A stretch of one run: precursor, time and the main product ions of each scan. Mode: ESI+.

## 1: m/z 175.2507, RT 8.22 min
Peak m/z = 114.0929 117.0697 145.0891 159.0731
Height = 97 83 100 83

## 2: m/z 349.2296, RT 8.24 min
Peak m/z = 95.0761 95.0823 95.0885 95.0947 105.0731 109.0220 109.1016 113.0776 119.0849 121.0962 123.1174 128.0637 133.1001 147.1080 159.0731 161.0981 171.0744 175.1438 185.1244 206.0793 213.1593 222.0308 243.1601
Height = 30 46 36 21 40 33 19 21 36 28 100 28 32 26 19 23 23 56 32 21 32 19 25

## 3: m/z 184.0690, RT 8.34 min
Peak m/z = 96.9304 96.9367 96.9429 100.0185 100.0248 100.0312 102.1190 114.0861 116.9598 143.0766 181.0084
Height = 24 44 33 35 52 33 100 63 44 50 44

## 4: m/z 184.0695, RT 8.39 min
Peak m/z = 95.0513 95.0575 95.0637 95.0699 97.9649 97.9712 102.1254 102.9551 103.1291 119.1611 126.9593 148.0261 155.0937
Height = 19 35 35 23 19 21 100 33 29 30 19 18 34

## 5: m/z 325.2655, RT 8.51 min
Peak m/z = 99.0490 99.0554 99.0617 106.9957 107.0023 107.0089 130.1347 133.0854 133.0927 133.1001 135.1079 135.1152 144.1268 144.1345 158.9610 158.9690 196.1102 196.1190 201.1494 201.1584 227.1417 227.1513 227.1609 234.0954 252.0944 264.1131 264.1234 309.1525 309.1637 309.1748
Height = 76 86 43 54 100 84 51 43 76 57 62 43 49 54 57 59 49 54 57 68 43 68 54 57 46 54 65 62 84 51

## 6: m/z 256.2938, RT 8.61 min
Peak m/z = 95.0761 95.0823 95.0885 95.0947 101.0628 101.0692 111.0740 118.1373 119.1057 121.1102 129.0718 139.1161 159.0651 169.1031 173.9690 175.0765 193.0802 202.1053 203.0997 236.2283 256.2966
Height = 19 48 48 22 26 20 18 34 20 31 20 26 17 18 19 71 30 47 20 27 100

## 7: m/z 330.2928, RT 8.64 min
Peak m/z = 98.0906 98.0969 98.1032 102.0869 102.0934 109.0618 109.0950 113.9708 130.0695 130.0767 130.9982 131.0855 131.0928 135.0710 145.0585 147.1080 147.1157 147.1234 163.1035 163.1116 202.1234 207.0194 207.0286 209.0439 240.2670 244.0721 267.2394 282.2496 282.2603 282.2709 282.2816 282.2923 300.2726 300.2835 300.2946 300.3056
Height = 33 44 30 20 20 22 21 20 19 26 21 18 26 20 21 36 57 41 28 18 18 20 20 24 20 21 19 37 80 100 68 20 20 43 49 25

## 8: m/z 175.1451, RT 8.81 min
Peak m/z = 103.0582 105.0731 114.0929 121.0473 129.0646 131.0637 131.0782 134.0690 145.0968
Height = 69 100 43 69 30 33 50 76 41

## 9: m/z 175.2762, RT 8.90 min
Peak m/z = 105.0796 114.0861 115.0378 143.0766 155.8856 155.9015
Height = 100 71 29 57 57 34

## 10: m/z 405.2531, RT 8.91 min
Peak m/z = 95.0823 95.0885 97.0868 97.0931 97.0993 102.1190 102.1255 102.1319 102.1383 105.0600 105.0666 105.0731 106.0584 107.0746 107.0811 107.0877 109.0950 109.1016 111.0339 111.0406 111.0472 111.0539 125.0984 133.0927 133.1001 134.0910 136.1063 136.1137 136.1211 147.1157 232.2721 232.2818 247.0877 345.2226 345.2344 345.2462
Height = 63 48 43 71 49 45 68 59 43 55 60 36 39 36 77 70 48 56 60 100 95 46 45 59 59 37 37 58 45 38 55 62 39 42 56 45

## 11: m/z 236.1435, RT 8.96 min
Peak m/z = 95.0761 95.0823 95.0885 95.0947 102.1255 103.1291 107.0811 109.1016 110.0989 113.0573 118.9532 119.0849 123.1174 129.0646 149.0711 160.0680 171.9561
Height = 24 35 31 14 100 22 46 46 16 21 14 22 41 22 21 31 16

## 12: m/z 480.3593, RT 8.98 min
Peak m/z = 95.0823 96.0819 96.0882 121.0403 122.0696 157.0851 157.0930 157.1010 160.1162 160.1242 175.1017 175.1101 175.1185 177.1161 215.1389 215.1482 222.1254 222.1349 289.1736 289.1844 299.2390 299.2499 321.2051 325.2243 325.2357 339.2657 339.2774 339.2891 339.3008 378.2756 411.6661 411.6919 435.3467 459.2674 459.2810 459.2946
Height = 19 22 25 23 20 28 37 22 22 21 28 32 20 20 33 23 26 24 20 22 20 23 19 22 20 67 100 69 26 22 51 63 20 20 25 20

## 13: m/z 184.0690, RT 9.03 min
Peak m/z = 100.1011 100.1074 100.1138 102.1255 103.1291 117.0698 119.0849 126.9664 126.9879 181.0767
Height = 18 32 26 100 17 18 21 24 18 17

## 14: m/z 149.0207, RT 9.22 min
Peak m/z = 140.1292
Height = 100

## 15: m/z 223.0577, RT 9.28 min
Peak m/z = 95.0885 95.9388 95.9450 95.9512 98.9985 106.0649 107.0812 108.0890 111.0606 118.0821 121.1032 133.0634 150.0886 160.0519 191.0032 198.1075 209.0163 210.0183 210.0552
Height = 22 26 36 25 25 35 52 28 31 36 29 25 26 23 100 25 47 43 29

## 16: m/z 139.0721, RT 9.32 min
Peak m/z = 125.1126
Height = 100

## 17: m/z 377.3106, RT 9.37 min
Peak m/z = 102.1255 103.1291 108.0890 109.0618 116.0755 128.0277 134.0249 149.1176 157.0930 175.1438 180.0952 189.1644 250.1621 251.1777 292.1730 295.2314 299.1730 336.1844 373.2159 377.3128
Height = 40 38 60 53 38 36 74 34 100 36 62 55 40 66 84 48 45 57 47 60

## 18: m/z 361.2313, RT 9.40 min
Peak m/z = 95.0823 107.0812 109.0950 111.1142 119.0779 121.0962 122.1117 132.0836 133.0927 135.1152 143.0842 150.1275 152.1654 203.1269 204.1329 220.1233
Height = 27 100 72 28 52 81 28 28 30 29 27 41 32 63 69 32

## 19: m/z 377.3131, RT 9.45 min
Peak m/z = 99.0743 99.0807 102.1255 102.1319 106.0584 106.0649 117.0698 123.1103 123.1174 135.1079 138.0395 138.0470 138.0545 152.0636 157.0851 157.0930 157.1010 157.1090 157.1169 159.1052 159.1132 159.1212 159.1292 185.1158 185.1244 185.1330 190.1527 190.1615 191.1436 211.1427 211.1520 219.1632 219.1726 221.1327 298.3168 298.3278
Height = 24 26 39 37 24 25 25 32 37 30 33 48 31 26 53 100 100 56 28 32 57 55 23 29 39 31 28 29 27 23 25 23 29 25 26 24

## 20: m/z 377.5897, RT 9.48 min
Peak m/z = 96.0819 97.9334 97.9397 135.1152 135.1226 135.1300 137.1233 137.1307 157.0771 157.0851 157.0930 157.1010 159.0331 159.0411 171.1076 171.1159 171.1243 180.0271 180.0356 180.0441 205.1504 205.1595 205.1686 208.1083 214.1991 215.0365 215.0458 215.0551 223.1773 223.1868 226.1569 230.1476 243.1304 248.1471 248.1571 255.1997
Height = 44 54 39 78 88 51 41 41 47 85 100 78 44 44 42 76 68 49 73 51 42 63 44 39 49 54 75 44 47 56 44 44 53 41 54 54

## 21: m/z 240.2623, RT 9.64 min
Peak m/z = 95.0823 96.0819 96.0882 96.0944 97.0430 97.0493 99.0617 102.1190 102.1255 102.1319 102.1383 104.0405 104.0470 106.0715 106.0780 107.0812 107.0877 108.0626 124.0210 124.0281 129.0574 129.0646 140.0090 140.0165 148.1034 148.1111 167.0857 183.1079 183.1165 186.2061 186.2148 196.1191 200.1329 200.1418 200.1508 201.0323
Height = 23 36 35 25 32 37 23 59 100 78 29 39 34 27 27 38 32 26 31 29 27 28 27 21 27 33 27 22 21 34 27 23 25 45 36 22

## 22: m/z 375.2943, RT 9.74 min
Peak m/z = 95.0823 95.0885 97.0993 102.1255 109.0950 115.0718 157.0930 175.1522 195.1065 209.1265 210.1288 211.1335 221.1232 235.1363 249.1586 250.1721 251.1877 262.1557 375.2923
Height = 32 28 29 100 38 28 41 39 30 51 39 28 29 54 86 54 38 41 61

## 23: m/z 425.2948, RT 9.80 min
Peak m/z = 95.0761 95.0823 95.0885 108.0890 121.1032 123.1103 129.0646 131.0855 147.1080 161.1304 169.0948 173.0906 183.1079 185.0726 189.1469 219.1162 225.1647 253.1544 309.2642 355.9006 407.3093 411.6661 411.6919
Height = 27 37 23 25 42 92 26 52 34 28 25 38 25 21 22 20 21 33 100 22 27 24 26

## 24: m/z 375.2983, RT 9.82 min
Peak m/z = 97.0931 97.0993 119.0779 142.0377 147.1080 147.1157 157.0771 157.0851 157.0930 157.1010 157.1090 160.1162 160.1242 175.1354 175.1438 182.9360 183.0993 183.1079 183.1165 183.1251 185.0466 200.0700 201.1224 206.1067 214.0040 225.1552 234.1440 283.2321 283.2428 283.2535 283.2642 283.2749 287.1684 287.1791 287.1899 317.2336
Height = 20 28 22 20 37 37 29 62 73 53 24 21 22 24 31 26 28 53 49 24 22 20 21 22 21 20 23 20 66 100 74 32 33 41 30 24

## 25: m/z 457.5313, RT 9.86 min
Peak m/z = 95.0699 95.0761 95.0823 102.1255 121.0683 121.0962 125.0487 125.0558 143.0690 143.0766 147.0695 147.0772 147.0849 147.1234 159.1052 159.1132 161.0901 161.0981 163.0629 163.1440 179.0994 179.1079 201.1224 201.1314 235.0973 235.1071 283.1252 283.1359 407.2581 407.2709 411.6661 411.6919 411.7692 438.2802 438.2935 438.3068
Height = 43 66 62 42 38 39 44 40 39 43 42 59 38 40 42 51 48 47 38 38 62 44 46 42 46 54 46 49 39 47 100 77 46 49 74 56

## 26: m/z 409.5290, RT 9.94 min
Peak m/z = 95.0823 95.0885 95.0947 105.0666 107.0877 131.0855 145.0968 147.1157 159.1132 161.1304 171.1159 173.0906 173.1240 197.1343 207.1017 209.1265 211.1427 213.1593 223.1394 225.1552 237.1565 239.1756 241.1637 379.2521
Height = 85 82 45 41 58 62 100 57 81 51 53 52 43 55 48 50 53 41 55 46 44 51 53 85

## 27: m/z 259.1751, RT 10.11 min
Peak m/z = 95.0761 95.0823 95.0885 95.0947 115.9592 115.9660 121.0892 121.0962 121.1032 132.0398 132.0471 136.0693 136.0767 155.0858 157.0851 157.0931 167.0693 173.0572 173.0655 173.0739 173.0822 173.0906 174.0696 175.0849 175.0934 188.0828 188.0915 188.1525 189.0858 189.0945 189.1032 189.1120 200.1239 200.1329 213.1408
Height = 35 69 63 30 30 27 43 55 30 31 34 29 31 31 33 46 34 37 46 40 33 29 34 35 45 33 35 34 49 100 94 52 37 30 30

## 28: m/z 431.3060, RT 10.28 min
Peak m/z = 107.0812 121.0613 121.0683 125.1268 131.0855 145.0891 145.0968 145.1044 147.1158 149.0866 149.0944 149.1021 161.0901 173.0906 189.1207 197.1254 197.1343 217.1184 229.1082 235.1460 235.1558 253.1443 253.1544 253.1645 367.2767 367.2889 371.2798 371.2921 371.3043 371.3165 395.2741 395.2867 395.2993 395.3120 411.6661 411.6919
Height = 43 51 56 43 46 61 70 40 45 45 63 41 45 42 42 51 40 43 42 53 40 89 100 68 42 52 57 68 61 43 52 73 68 41 47 46

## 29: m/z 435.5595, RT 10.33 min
Peak m/z = 97.9900 97.9963 109.0552 109.0618 109.0685 123.0681 147.0618 147.0695 147.0772 147.0849 147.0926 149.1176 149.1254 157.0931 161.0901 161.0981 165.0886 172.1227 183.1079 183.1165 191.0997 217.1090 217.1184 251.1576 251.1676 253.1847 255.9917 256.0019 293.1291 325.2243 367.2889 367.3011 399.2869 411.6661 411.6919 411.7692
Height = 33 33 40 48 40 37 46 95 100 67 44 53 58 34 53 40 38 35 55 52 40 41 37 35 36 37 40 41 36 36 40 40 35 90 86 82

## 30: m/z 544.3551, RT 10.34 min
Peak m/z = 95.0823 97.0993 97.1056 102.1255 107.0877 109.1016 116.0344 134.0396 137.1307 149.0866 153.0598 155.0779 157.0931 173.0906 173.1240 174.0863 175.1018 233.2314 251.1777 411.6661 411.6919 411.7692
Height = 26 37 37 74 34 35 100 91 40 60 25 25 30 40 29 47 57 26 26 43 45 30

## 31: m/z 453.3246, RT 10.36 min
Peak m/z = 109.0950 109.1016 109.1083 123.1103 130.0840 139.0562 139.0637 139.0712 145.0891 145.0968 145.1044 146.1007 149.0866 149.0944 149.1021 160.1242 160.1323 167.0939 170.9830 177.0907 205.1049 205.1140 214.1248 215.1017 239.0872 250.1420 270.2065 291.1101 291.1209 343.3136 379.0419 411.6661 411.6919 411.7692 437.2305 437.2437
Height = 54 55 31 30 28 29 40 35 36 47 31 31 34 45 31 34 35 33 28 31 31 31 27 29 31 29 27 28 28 28 29 80 100 52 28 27

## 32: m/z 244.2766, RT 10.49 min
Peak m/z = 107.0877 110.0790 117.0560 121.0962 145.0509 155.9015 191.1963 225.0408
Height = 85 42 100 76 94 36 27 48

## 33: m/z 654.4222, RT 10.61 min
Peak m/z = 133.0781 142.0907 156.9260 177.1077 184.0717 186.1455 196.1280 210.1012 214.1341 228.1575 292.1513 314.1868 315.1895 343.2077 411.6661 411.6919 411.7692 442.2915 443.2938 649.8588 649.9559
Height = 71 19 17 19 33 28 40 17 62 100 17 22 26 16 28 24 22 23 17 30 17

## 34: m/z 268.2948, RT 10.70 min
Peak m/z = 95.0761 95.0823 95.0885 98.9795 105.0210 105.0275 105.0601 105.0666 105.0731 107.0746 107.0812 107.0877 107.0943 109.0817 119.0572 119.0641 119.0710 119.0780 119.0849 121.0962 121.1032 123.1103 123.1174 130.0767 133.0854 144.0430 145.0891 145.0968 145.1044 149.1254 149.1331 161.1223 161.1304 161.1385 173.1324 241.1638
Height = 40 54 36 20 24 20 32 40 26 55 100 75 29 20 41 50 60 74 49 26 26 22 29 21 24 21 27 39 32 28 21 32 43 25 26 20

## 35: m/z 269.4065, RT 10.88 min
Peak m/z = 95.0761 95.0823 95.0885 95.0947 105.0666 107.0877 109.0884 119.0849 121.0962 129.0647 131.0855 145.0968 147.1158 157.0931 159.1293 160.1243 161.1385 185.1244 199.1368 201.1765
Height = 44 67 56 26 27 56 30 32 79 29 37 100 84 31 25 22 22 22 20 26

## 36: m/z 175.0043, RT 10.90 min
Peak m/z = 103.0582 112.9966 117.0698 127.0452 131.0491 141.0630 145.0585 146.0777
Height = 80 32 100 52 89 39 66 77

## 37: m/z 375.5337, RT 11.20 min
Peak m/z = 121.0962 123.0963 157.0931 159.1212 169.0948 171.1160 182.1123 183.1079 197.1254 209.1266 211.1428 221.1233 223.1394 247.1477 249.1586 250.1621 251.1676 252.1752
Height = 30 21 40 23 18 26 39 30 20 23 41 18 24 18 100 25 41 18

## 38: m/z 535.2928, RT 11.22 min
Peak m/z = 102.1190 102.1255 102.1319 102.1383 107.0812 113.0844 113.0911 119.0780 121.0962 121.1032 122.0837 125.1411 147.0541 159.0652 162.0831 167.0118 197.0719 197.0808 220.0950 223.1015 248.0671 248.0771 262.1249 262.1352 355.2181 379.2645 380.2175 380.2299 411.6662 411.6919 411.7693 423.2016 496.3551 496.3693 496.3834 497.3461
Height = 50 86 89 53 36 41 42 34 42 43 41 49 36 45 34 41 34 39 38 41 38 34 39 41 34 39 46 38 89 100 84 46 55 59 47 39

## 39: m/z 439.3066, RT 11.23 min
Peak m/z = 95.0451 95.0513 95.0699 95.0761 95.0823 95.0885 99.0807 109.0552 109.0618 123.1103 123.1174 123.1244 125.0558 125.0629 133.1001 133.1074 149.0944 151.0550 159.1052 159.1132 163.1522 181.0682 181.0768 181.0853 207.0835 207.0926 211.1151 211.1243 235.1363 235.1460 257.1311 279.2063 407.2709 411.6662 411.6919 411.7693
Height = 62 58 54 88 100 55 42 49 56 73 85 53 62 72 47 45 44 46 64 62 56 60 77 62 73 65 49 47 49 44 44 44 45 87 77 58

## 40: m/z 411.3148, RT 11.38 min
Peak m/z = 95.0761 95.0823 95.0885 95.0947 107.0812 117.0423 117.0492 121.0962 121.1032 125.0984 131.0710 131.0782 135.1079 135.1153 135.1227 145.0892 145.0968 145.1045 157.0931 157.1010 157.1090 173.0822 173.0906 173.0990 173.1073 191.0998 199.1368 199.1458 199.1548 215.1390 215.1483 229.1467 229.1563 231.1314 266.1711 266.1815
Height = 37 70 72 45 40 49 42 37 43 33 40 34 50 66 43 49 60 37 37 48 37 79 100 73 37 32 49 57 34 49 45 43 46 32 36 33

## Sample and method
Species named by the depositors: Fungi
MS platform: micrOTOF
Study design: Crude extracts of fungal strains isolated from the root endosphere of various plant species across Europe were profiled by UPLC-HR-ESI-MS/MS for chemotaxonomy. Each run is a different strain grown in pure culture, so there is no designed comparison between conditions.
Preparation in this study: Crude extracts of fungal pure cultures analysed by UPLC-HR-ESI-MS/MS on a micrOTOF instrument.
Sample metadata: material: crude extract of pure culture; setting: root endosphere of plants, Europe; method: UPLC-HR-ESI-MS/MS micrOTOF
Data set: Metabolomics-based chemotaxonomy of root endophytic fungi - UPLC-HR-ESI-MS/MS dataset
